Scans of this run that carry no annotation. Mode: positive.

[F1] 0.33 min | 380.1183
strong (>30%): 159.028 244.079
medium (5-30%): 160.031 221.033 380.123
weak (<5%): 84.081 97.028 98.975 116.071 126.078 140.068 145.885 173.012 174.084 226.070 239.043 244.054 244.869 245.082 311.117 353.073 360.203 362.037

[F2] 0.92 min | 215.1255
strong (>30%): 157.026 215.125
medium (5-30%): 84.960 176.938 204.933
weak (<5%): 84.081 99.044 151.075 158.928 186.235 196.095

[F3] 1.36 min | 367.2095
strong (>30%): 367.209
medium (5-30%): 90.977
weak (<5%): 243.075 303.198

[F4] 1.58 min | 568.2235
strong (>30%): 411.220 429.231 447.242 527.198 528.202
medium (5-30%): 393.209 394.212 412.224 430.235 448.244 491.175 509.187 545.209
weak (<5%): 465.250 510.193 546.208

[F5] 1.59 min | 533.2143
strong (>30%): 142.938
medium (5-30%): 337.251 413.267 462.267 463.269 533.216
weak (<5%): 126.022 480.277

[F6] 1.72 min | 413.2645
strong (>30%): 118.086 413.266
medium (5-30%): 90.977
weak (<5%): 80.948 144.939 223.191 289.844

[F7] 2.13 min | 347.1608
strong (>30%): 90.977 347.161
medium (5-30%): 80.948

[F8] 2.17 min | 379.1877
strong (>30%): 379.188
medium (5-30%): 90.977 184.889
weak (<5%): 89.060 107.966 119.991 162.997 170.051 265.108 297.080 299.211 314.080 334.003

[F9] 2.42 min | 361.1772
strong (>30%): 361.177
medium (5-30%): 80.948 90.977 163.075 184.889
weak (<5%): 82.945 97.120 105.033 121.998 125.125 158.964 199.073 252.877

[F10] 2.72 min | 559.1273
strong (>30%): 559.131
medium (5-30%): 287.006 359.065
weak (<5%): 91.057 151.064 161.077 184.889 262.274 284.814 357.067 358.068 529.561

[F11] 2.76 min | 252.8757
strong (>30%): 184.889
medium (5-30%): 185.889

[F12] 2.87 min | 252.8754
strong (>30%): 184.889
medium (5-30%): 104.107 152.006 185.889
weak (<5%): 95.086 155.975 172.088 195.012 213.112

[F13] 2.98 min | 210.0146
strong (>30%): 117.959 150.066 168.077
medium (5-30%): 84.960 118.959 118.968 119.957 135.970 137.968 151.070 158.986 167.986 185.997
weak (<5%): 152.007 155.975 169.080 192.102

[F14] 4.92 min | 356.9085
strong (>30%): 90.977 220.935 288.921
weak (<5%): 75.102 80.948 121.007 309.898

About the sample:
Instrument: Q Exactive
Run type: blank
Method: C18 UHPLC, Q Exactive, positive mode
Data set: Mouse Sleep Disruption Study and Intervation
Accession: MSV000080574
